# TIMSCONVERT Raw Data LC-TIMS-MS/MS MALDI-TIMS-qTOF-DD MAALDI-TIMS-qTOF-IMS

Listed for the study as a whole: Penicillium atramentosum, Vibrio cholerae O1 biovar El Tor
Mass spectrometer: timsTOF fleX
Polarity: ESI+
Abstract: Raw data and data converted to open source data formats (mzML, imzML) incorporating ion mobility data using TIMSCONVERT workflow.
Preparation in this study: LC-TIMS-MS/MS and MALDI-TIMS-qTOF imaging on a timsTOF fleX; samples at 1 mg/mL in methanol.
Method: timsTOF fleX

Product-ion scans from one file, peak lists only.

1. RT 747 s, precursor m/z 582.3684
[537.3153, 999],[538.3158, 531],[546.4565, 41],[547.4692, 119],[580.4753, 100],[582.3653, 609],[582.3768, 638].

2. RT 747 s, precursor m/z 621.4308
[109.1028, 108],[125.0962, 75],[125.0998, 93],[127.1175, 86],[130.1590, 118],[134.0915, 97],[225.1290, 35],[353.3061, 49],[563.4238, 38],[592.3881, 121],[619.1021, 59],[619.4167, 112],[621.4320, 999],[621.4399, 359].

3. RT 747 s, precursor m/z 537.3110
[299.3097, 999].

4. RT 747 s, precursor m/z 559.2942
[97.0991, 21],[130.1608, 31],[141.0960, 17],[537.3190, 11],[559.2941, 999].

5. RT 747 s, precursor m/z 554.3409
[130.1608, 84],[222.1443, 104],[535.4598, 114],[536.4622, 87],[537.3080, 130],[537.3116, 444],[537.3153, 999],[537.3190, 515],[537.3263, 212],[538.3158, 164],[538.3195, 361],[538.3231, 518],[538.3268, 83],[552.4833, 99].

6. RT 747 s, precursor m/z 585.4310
[111.0443, 160],[251.1741, 169],[309.2856, 139],[313.1662, 285],[329.3091, 132],[343.2177, 137],[369.2635, 153],[427.3202, 139],[481.3964, 139],[505.4574, 182],[531.4814, 139],[585.4316, 290],[585.4354, 285],[585.4393, 999].

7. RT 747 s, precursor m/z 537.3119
[100.1119, 78],[111.1176, 54],[121.1040, 71],[397.1589, 53],[421.2399, 51],[467.2449, 75],[468.2394, 51],[473.9261, 47],[491.4232, 105],[492.4256, 70],[537.3080, 302],[537.3116, 349],[537.3153, 999],[537.3190, 806].

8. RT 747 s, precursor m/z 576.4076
[97.0664, 183],[100.1135, 191],[121.0658, 223],[121.0675, 232],[133.0870, 280],[145.1263, 240],[147.0823, 244],[496.4278, 213],[559.3763, 197],[559.3875, 485],[559.3912, 254],[576.4048, 420],[576.4087, 999],[576.4125, 969].

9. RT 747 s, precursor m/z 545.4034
[134.1098, 647],[141.0171, 589],[146.1180, 460],[146.1199, 424],[221.1421, 518],[389.1814, 367],[403.2381, 575],[489.0649, 496],[510.4364, 510],[529.3777, 819],[529.3850, 920],[545.4006, 999],[545.4042, 834],[545.4079, 913].

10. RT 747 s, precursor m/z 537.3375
[143.1059, 86],[283.1787, 75],[371.1487, 104],[371.1700, 69],[411.2231, 64],[457.3474, 65],[459.4587, 82],[490.2259, 79],[496.3609, 76],[504.2750, 64],[537.3336, 278],[537.3373, 642],[537.3409, 999],[537.3446, 396].

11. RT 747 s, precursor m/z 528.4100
[141.1654, 150],[162.9934, 321],[368.1954, 250],[371.2400, 207],[411.2071, 154],[411.2199, 227],[412.2203, 194],[471.2431, 154],[511.3794, 261],[511.3865, 254],[511.3937, 204],[511.3973, 184],[528.4110, 565],[528.4147, 999].

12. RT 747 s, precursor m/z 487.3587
[133.0706, 157],[133.0888, 100],[165.0943, 101],[299.1621, 95],[359.2088, 282],[368.1924, 158],[369.1877, 148],[445.2822, 135],[471.3323, 331],[471.3357, 158],[487.3540, 161],[487.3575, 325],[487.3610, 874],[487.3645, 999].

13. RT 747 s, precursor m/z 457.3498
[149.1362, 103],[361.3324, 51],[363.2996, 146],[378.3621, 103],[399.1960, 126],[400.2607, 101],[457.3508, 999],[457.3542, 210].

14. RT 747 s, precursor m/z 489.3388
[118.0798, 59],[199.0997, 32],[238.1831, 25],[390.2795, 94],[409.1939, 22],[412.2620, 40],[489.3376, 579],[489.3411, 999],[489.3446, 460].

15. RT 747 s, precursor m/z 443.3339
[98.9861, 127],[101.0978, 169],[122.0729, 142],[199.0751, 142],[299.1593, 191],[299.1621, 194],[299.1648, 180],[316.1880, 147],[383.1663, 258],[399.2528, 498],[399.2560, 298],[443.3336, 999],[443.3369, 510],[443.3403, 363].

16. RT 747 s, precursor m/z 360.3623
[104.0684, 91],[127.1121, 134],[360.3628, 999],[360.3658, 340].

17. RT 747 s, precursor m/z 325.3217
[109.1012, 204],[136.0880, 300],[200.2385, 223],[283.3197, 218],[284.2940, 313],[308.2970, 191],[325.3208, 999],[325.3236, 518],[325.3265, 381].

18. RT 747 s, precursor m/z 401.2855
[100.0771, 71],[143.0152, 66],[239.0912, 85],[300.1633, 95],[300.1742, 57],[301.1634, 30],[312.1658, 71],[382.2667, 65],[401.2857, 364],[401.2889, 999].

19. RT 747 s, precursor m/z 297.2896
[125.1316, 361],[131.1652, 419],[184.2086, 428],[186.2281, 295],[239.2403, 314],[254.2413, 285],[254.2917, 295],[255.2881, 385],[255.2932, 247],[256.2611, 314],[256.2687, 390],[297.2873, 285],[297.2900, 837],[297.2927, 999].

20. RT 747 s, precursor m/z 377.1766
[96.9216, 99],[96.9248, 102],[107.9685, 108],[138.9064, 86],[138.9083, 95],[199.0952, 86],[200.8606, 96],[238.0100, 125],[249.1122, 99],[256.8230, 102],[303.1412, 88],[333.0966, 115],[377.1765, 165],[377.1796, 999].

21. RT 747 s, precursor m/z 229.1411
[229.0726, 28],[229.1396, 218],[229.1420, 615],[229.1444, 999].

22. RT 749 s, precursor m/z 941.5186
[101.0613, 237],[105.0719, 85],[199.1354, 75],[341.0284, 97],[599.1187, 67],[633.4296, 93],[639.0298, 119],[771.5900, 115],[781.4938, 99],[903.4161, 75],[941.5181, 356],[941.5230, 481],[941.5278, 999],[941.5327, 313].

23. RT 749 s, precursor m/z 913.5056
[133.0870, 214],[133.0888, 169],[142.0624, 282],[191.1337, 248],[387.2976, 203],[747.4461, 131],[877.2471, 145],[911.4229, 155],[911.5565, 255],[913.4994, 548],[913.5042, 376],[913.5089, 999],[913.5137, 465],[913.5185, 627].

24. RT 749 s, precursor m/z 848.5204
[105.0687, 113],[105.0703, 599],[105.0719, 548],[105.0735, 184],[105.0752, 188],[133.0870, 309],[133.0888, 373],[147.0784, 117],[149.0880, 121],[848.5095, 401],[848.5141, 999],[848.5187, 208],[848.5233, 662],[848.5280, 263].

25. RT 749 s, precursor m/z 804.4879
[105.0687, 268],[105.0719, 881],[121.0588, 119],[121.0675, 143],[133.0870, 169],[133.0943, 134],[133.0979, 158],[134.0897, 116],[578.4174, 119],[804.4820, 198],[804.4865, 394],[804.4909, 278],[804.4954, 567],[804.4999, 999].

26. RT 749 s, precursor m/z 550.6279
[521.5389, 6],[550.6277, 255],[550.6314, 999].

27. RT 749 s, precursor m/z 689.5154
[108.0818, 303],[129.1639, 303],[130.1608, 263],[147.0823, 245],[171.1096, 231],[199.1376, 211],[227.1275, 245],[553.4569, 208],[672.4688, 220],[689.5080, 311],[689.5121, 648],[689.5163, 485],[689.5204, 854],[689.5246, 999].

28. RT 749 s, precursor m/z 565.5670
[217.1931, 51],[282.2726, 71],[282.2859, 37],[299.3042, 38],[299.3069, 109],[310.3063, 39],[310.3147, 42],[310.3342, 48],[327.3476, 32],[328.3434, 30],[494.1700, 55],[565.5639, 242],[565.5677, 999],[565.5714, 811].

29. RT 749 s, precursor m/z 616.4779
[125.0980, 459],[227.1275, 263],[227.1299, 411],[343.2148, 434],[343.2177, 459],[411.3513, 392],[483.3713, 641],[483.3748, 630],[483.3782, 321],[484.3689, 286],[581.4428, 420],[581.4467, 999],[581.4542, 268],[582.4492, 277].

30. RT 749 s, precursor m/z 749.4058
[105.0703, 122],[116.0843, 226],[131.0982, 125],[743.7913, 119],[744.4293, 109],[744.4508, 151],[744.4551, 253],[745.4557, 168],[746.1160, 125],[746.4571, 115],[747.5239, 165],[749.4045, 417],[749.4088, 999],[749.4131, 268].

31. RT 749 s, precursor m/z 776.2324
[147.0670, 169],[149.0455, 99],[223.0662, 156],[371.1030, 999],[372.1022, 200],[373.1027, 96],[429.0860, 78],[445.1222, 325],[446.1196, 150],[446.1263, 80],[503.1118, 96],[519.1382, 123],[741.1948, 92],[776.2368, 227].

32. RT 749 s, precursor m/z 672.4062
[105.0703, 999],[105.0719, 759],[105.0849, 192],[121.0640, 254],[133.0870, 234],[147.0804, 190],[225.1266, 221],[551.3287, 346],[669.4315, 280],[670.1677, 194],[672.4032, 430],[672.4073, 450],[672.4114, 313],[672.4155, 213].

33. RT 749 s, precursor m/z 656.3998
[105.0703, 783],[105.0719, 917],[122.0676, 336],[131.0873, 450],[133.0870, 326],[147.0804, 570],[269.7245, 319],[508.9452, 457],[545.3452, 326],[639.3734, 381],[656.3915, 556],[656.3996, 951],[656.4036, 443],[656.4077, 999].

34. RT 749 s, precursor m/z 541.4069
[97.1038, 162],[201.2415, 144],[209.1184, 164],[253.1113, 110],[266.1832, 146],[327.2047, 118],[328.2030, 144],[397.3322, 178],[462.4069, 116],[541.4000, 132],[541.4037, 262],[541.4073, 468],[541.4111, 999],[541.4147, 478].

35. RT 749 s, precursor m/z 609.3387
[105.0719, 8],[208.1028, 6],[452.1612, 10],[490.2049, 5],[609.3386, 283],[609.3424, 999],[609.3463, 141].

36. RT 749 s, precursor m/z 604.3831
[121.0658, 322],[163.0782, 549],[177.1294, 899],[178.1361, 196],[207.1009, 462],[207.1055, 461],[263.1676, 999],[264.1709, 242],[475.2308, 325],[475.2377, 543],[475.2549, 154],[531.3065, 245],[533.3045, 204],[604.3829, 859].

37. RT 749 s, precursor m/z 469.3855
[132.1080, 118],[198.1465, 141],[394.4081, 76],[413.2669, 93],[452.4233, 14],[469.3891, 999].

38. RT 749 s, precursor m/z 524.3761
[101.0597, 441],[101.0613, 999],[119.0900, 151],[145.1244, 146],[145.1263, 143],[173.1185, 859],[173.1206, 378],[215.0489, 127],[290.2399, 140],[367.1833, 186],[367.1864, 168],[367.1894, 185],[401.2256, 137],[522.3115, 186].

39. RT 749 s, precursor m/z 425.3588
[152.9974, 167],[343.1972, 114],[343.2060, 93],[357.1452, 143],[362.3845, 198],[385.1826, 134],[385.1857, 112],[386.1913, 114],[407.3356, 217],[407.3388, 134],[407.3994, 126],[408.3441, 110],[425.3592, 999],[425.3625, 730].

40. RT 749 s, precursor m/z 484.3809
[99.0459, 276],[133.0888, 720],[134.0915, 234],[177.1147, 187],[273.2395, 213],[317.2089, 198],[327.2018, 185],[327.2047, 416],[327.2104, 198],[405.3288, 205],[467.3474, 203],[467.3576, 393],[467.3610, 999],[484.3793, 406].

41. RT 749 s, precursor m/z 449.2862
[97.1006, 111],[101.0613, 154],[101.0629, 83],[111.0426, 98],[173.1185, 90],[369.3061, 160],[383.1786, 82],[392.1862, 71],[417.1793, 287],[431.0982, 58],[449.2827, 238],[449.2860, 999],[449.2894, 406],[449.2928, 815].

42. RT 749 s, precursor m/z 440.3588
[98.9846, 214],[195.1306, 193],[221.1397, 292],[239.1498, 378],[283.1761, 999],[283.1787, 518],[283.1814, 304],[389.3061, 341],[423.3279, 822],[423.3311, 798],[423.3344, 226],[423.3376, 415],[424.3462, 201],[427.6861, 164].

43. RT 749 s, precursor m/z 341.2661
[134.1007, 115],[151.0918, 141],[341.2619, 315],[341.2648, 463],[341.2677, 314],[341.2707, 999].

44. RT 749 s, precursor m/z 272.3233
[186.2259, 73],[187.2236, 35],[187.2257, 64],[187.2279, 62],[187.2300, 73],[272.3234, 546],[272.3260, 999].

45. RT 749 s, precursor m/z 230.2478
[212.1596, 19],[212.2402, 93],[230.2461, 316],[230.2485, 472],[230.2509, 999].

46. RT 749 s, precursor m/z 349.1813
[233.0215, 141],[276.1125, 28],[349.1776, 144],[349.1835, 177],[349.1864, 999].

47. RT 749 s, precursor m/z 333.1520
[96.9216, 73],[107.9685, 74],[153.0776, 82],[259.1175, 52],[285.1020, 55],[289.1291, 47],[317.1188, 32],[333.1514, 145],[333.1543, 999].

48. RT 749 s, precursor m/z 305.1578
[98.0357, 97],[167.9246, 109],[305.1558, 539],[305.1585, 352],[305.1613, 999].

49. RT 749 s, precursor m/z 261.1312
[229.0726, 48],[259.2039, 75],[261.1309, 418],[261.1335, 999].

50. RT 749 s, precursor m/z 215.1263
[187.0787, 220],[215.1230, 127],[215.1253, 245],[215.1277, 703],[215.1300, 999].

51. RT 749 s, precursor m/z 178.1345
[106.0656, 53],[108.0818, 58],[121.0797, 64],[123.0245, 47],[132.0735, 62],[134.0970, 51],[135.8964, 13],[137.1075, 63],[146.0988, 30],[163.0338, 55],[178.1361, 999],[178.1383, 259].

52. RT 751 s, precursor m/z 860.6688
[133.0797, 203],[133.0870, 189],[133.0888, 612],[155.1079, 459],[200.2385, 999],[200.2407, 270],[200.2430, 279],[200.2452, 194],[200.2474, 198],[426.2135, 252],[441.2963, 257],[801.6830, 203],[860.6637, 378],[860.6730, 261].

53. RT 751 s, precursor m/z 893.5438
[105.0703, 590],[105.0719, 999],[105.0735, 198],[105.0752, 154],[117.0928, 198],[121.0675, 165],[133.0870, 161],[133.0888, 147],[147.0823, 149],[149.0957, 154],[225.1314, 165],[269.1823, 122],[352.7212, 149],[858.6204, 94].

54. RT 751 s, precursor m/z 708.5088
[130.1626, 268],[608.4144, 177],[663.4387, 165],[663.4469, 262],[663.4509, 460],[663.4550, 560],[663.4591, 300],[664.4567, 374],[664.4608, 368],[706.4370, 197],[708.5049, 675],[708.5092, 171],[708.5134, 999],[708.5175, 392].

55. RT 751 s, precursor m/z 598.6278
[268.3015, 24],[598.6314, 999].

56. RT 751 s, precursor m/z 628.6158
[111.1176, 312],[230.2533, 217],[296.2719, 141],[626.6072, 200],[628.6144, 522],[628.6223, 999].

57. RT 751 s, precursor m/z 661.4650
[95.0868, 296],[107.0869, 193],[109.1012, 188],[110.1038, 214],[111.0876, 167],[195.0975, 404],[315.1773, 229],[559.2866, 211],[559.2941, 170],[661.4579, 557],[661.4620, 410],[661.4661, 999],[661.4702, 521],[661.4742, 366].

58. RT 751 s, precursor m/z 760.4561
[105.0703, 999],[105.0719, 513],[105.0735, 323],[106.0738, 83],[121.0675, 215],[133.0870, 92],[133.0888, 220],[147.0842, 118],[158.0959, 90],[334.9131, 90],[723.4097, 103],[743.4379, 123],[760.4590, 157],[760.4634, 667].

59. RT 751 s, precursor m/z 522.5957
[522.5933, 245],[522.5969, 654],[522.6005, 999],[522.6041, 606].

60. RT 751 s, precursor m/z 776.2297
[147.0689, 109],[149.0475, 176],[223.0662, 87],[297.0829, 160],[371.1030, 999],[372.1053, 211],[389.1128, 76],[429.0893, 117],[445.1222, 362],[445.1288, 277],[446.1196, 124],[503.1118, 96],[519.1382, 98],[776.2324, 223].

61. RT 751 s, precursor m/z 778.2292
[223.0662, 156],[297.0857, 229],[355.0696, 133],[371.1061, 999],[372.1022, 186],[372.1083, 311],[373.1027, 152],[445.1222, 377],[446.1230, 182],[503.1082, 269],[519.1454, 141],[741.1948, 142],[776.2324, 220],[778.2281, 217].

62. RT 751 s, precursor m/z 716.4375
[105.0703, 340],[105.0719, 680],[105.0735, 255],[106.0754, 153],[132.0898, 120],[133.0870, 114],[239.8175, 125],[326.2078, 122],[699.4108, 168],[716.4306, 235],[716.4348, 272],[716.4391, 325],[716.4433, 999],[716.4475, 561].

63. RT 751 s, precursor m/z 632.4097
[282.1399, 212],[412.2139, 448],[423.2369, 243],[475.2343, 201],[632.4118, 999].

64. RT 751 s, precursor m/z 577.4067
[97.1022, 43],[109.1012, 36],[109.1028, 35],[393.3449, 51],[397.3322, 36],[442.3293, 39],[479.3979, 37],[489.3411, 36],[537.2457, 47],[575.4227, 36],[577.4031, 207],[577.4069, 999],[577.4107, 930],[577.4145, 430].

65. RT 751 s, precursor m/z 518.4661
[101.0247, 72],[102.0934, 60],[109.0781, 69],[130.1626, 128],[175.1119, 78],[198.1465, 76],[199.1733, 64],[211.1825, 116],[212.1895, 62],[281.2461, 71],[459.3063, 108],[518.4651, 157],[518.4687, 999],[518.4723, 697].

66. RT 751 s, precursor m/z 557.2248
[97.1006, 189],[105.0719, 423],[121.0675, 157],[137.0983, 153],[499.2627, 446],[499.2662, 999],[499.2697, 383],[499.2733, 919],[499.2768, 542],[499.2803, 159],[500.2695, 170],[500.2766, 410],[501.2561, 172],[557.2293, 237].

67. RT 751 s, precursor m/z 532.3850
[121.0658, 198],[122.0746, 211],[133.0906, 254],[149.0996, 224],[151.1015, 224],[182.0935, 227],[365.9368, 216],[403.2381, 227],[452.4032, 216],[515.3609, 619],[516.3623, 208],[530.3672, 240],[532.3816, 751],[532.3889, 999].

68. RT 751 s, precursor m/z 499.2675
[101.0708, 58],[102.0934, 41],[107.0100, 87],[142.9415, 245],[142.9434, 67],[213.1044, 42],[285.1793, 41],[300.1688, 48],[327.2047, 75],[381.3064, 39],[481.3756, 37],[499.2662, 999],[499.2697, 508],[499.2733, 371].

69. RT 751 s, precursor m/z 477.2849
[397.3290, 999],[397.3322, 701],[397.3353, 438],[398.3313, 89],[398.3345, 270],[398.3408, 58],[398.3440, 53],[477.2862, 158],[477.2896, 257].

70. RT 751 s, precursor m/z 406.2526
[103.0552, 38],[118.0661, 43],[119.0865, 188],[167.0902, 39],[170.1023, 63],[180.0924, 60],[183.1207, 49],[196.1053, 44],[196.1141, 135],[196.1230, 48],[390.2233, 158],[391.2323, 79],[392.2269, 44],[406.2551, 999].

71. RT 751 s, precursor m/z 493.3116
[142.0643, 46],[151.0451, 55],[239.1670, 30],[395.1899, 32],[493.3167, 999].

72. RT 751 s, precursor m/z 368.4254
[142.1623, 21],[368.4259, 397],[368.4290, 999].

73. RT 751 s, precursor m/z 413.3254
[107.0869, 74],[121.0640, 84],[130.0797, 103],[133.0906, 89],[206.1219, 82],[348.2952, 63],[371.1609, 46],[371.1639, 109],[373.1180, 59],[397.3007, 79],[413.3215, 401],[413.3247, 482],[413.3279, 999],[413.3312, 287].

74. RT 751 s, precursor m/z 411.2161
[105.0590, 94],[107.0722, 101],[120.0888, 96],[142.9396, 164],[161.0985, 99],[165.0801, 90],[239.1498, 86],[239.1547, 85],[365.2932, 88],[371.1639, 163],[390.1859, 88],[411.2135, 475],[411.2167, 632],[411.2199, 999].

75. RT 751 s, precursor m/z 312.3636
[312.2273, 18],[312.3278, 269],[312.3641, 999],[312.3892, 61].

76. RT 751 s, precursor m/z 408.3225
[95.0683, 113],[95.0868, 92],[95.0884, 185],[107.0853, 98],[109.0979, 98],[109.1028, 86],[111.0943, 84],[141.1316, 106],[157.1238, 91],[165.0517, 82],[408.3185, 130],[408.3217, 333],[408.3249, 999],[408.3281, 637].

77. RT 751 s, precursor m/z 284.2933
[102.0965, 74],[266.2632, 62],[267.8255, 33],[284.2967, 999].

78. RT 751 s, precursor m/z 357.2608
[288.1975, 42],[314.1933, 37],[339.2593, 51],[357.2587, 241],[357.2617, 625],[357.2646, 999].

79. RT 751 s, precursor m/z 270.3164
[186.2216, 6],[186.2238, 12],[270.3165, 155],[270.3191, 999].

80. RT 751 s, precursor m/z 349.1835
[263.0548, 82],[305.3297, 31],[322.0966, 69],[349.1805, 544],[349.1835, 159],[349.1864, 999].

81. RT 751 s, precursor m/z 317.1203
[100.9596, 275],[114.9803, 196],[133.9324, 468],[133.9415, 355],[135.9295, 481],[153.9352, 249],[154.9367, 216],[178.0096, 219],[200.9816, 186],[220.8391, 139],[233.8569, 999],[235.8524, 405],[251.8658, 222],[317.1188, 966].

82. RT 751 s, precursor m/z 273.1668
[217.0441, 45],[273.1690, 999].

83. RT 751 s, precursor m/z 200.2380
[116.1439, 41],[116.1456, 81],[200.2385, 762],[200.2407, 999].

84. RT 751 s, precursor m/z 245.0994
[213.8132, 24],[215.0859, 207],[227.9737, 149],[245.1028, 999].

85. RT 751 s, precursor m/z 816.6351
[97.1022, 243],[99.1198, 262],[117.0876, 344],[117.0911, 344],[117.0945, 382],[133.0851, 355],[133.0888, 550],[177.1168, 355],[323.2633, 254],[397.2282, 217],[814.5714, 251],[816.6339, 363],[816.6384, 468],[816.6429, 999].

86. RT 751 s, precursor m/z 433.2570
[141.1316, 98],[145.1035, 117],[353.3031, 555],[353.3061, 999],[353.3090, 295],[353.3120, 268],[354.3018, 63],[354.3048, 109],[354.3078, 227],[354.3137, 146],[355.3109, 58].

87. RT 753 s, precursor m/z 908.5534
[105.0703, 999],[105.0719, 859],[131.0855, 368],[132.0880, 279],[133.0851, 334],[133.0870, 631],[133.0888, 326],[135.0907, 419],[500.2730, 318],[662.5070, 296],[809.5728, 292],[809.6042, 292],[908.5436, 601],[908.5532, 279].

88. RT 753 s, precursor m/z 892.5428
[105.0703, 720],[105.0719, 999],[105.0735, 359],[107.0771, 217],[133.0870, 385],[133.0888, 791],[133.0906, 246],[177.1147, 217],[373.2187, 178],[892.5341, 476],[892.5388, 368],[892.5435, 712],[892.5482, 719],[892.5529, 216].

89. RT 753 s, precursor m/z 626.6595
[625.6503, 49],[625.6543, 59],[626.4016, 13],[626.6587, 877],[626.6626, 353],[626.6666, 999].

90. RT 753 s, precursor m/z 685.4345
[113.1339, 93],[467.3781, 47],[469.3617, 97],[662.9545, 70],[685.4268, 220],[685.4350, 999],[685.4391, 807],[685.4433, 280].

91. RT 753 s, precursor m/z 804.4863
[105.0687, 284],[105.0703, 462],[105.0719, 738],[106.0738, 181],[121.0675, 194],[122.0694, 207],[131.0873, 250],[133.0870, 528],[133.0888, 217],[147.0823, 403],[804.4820, 214],[804.4865, 211],[804.4909, 999],[804.4954, 405].
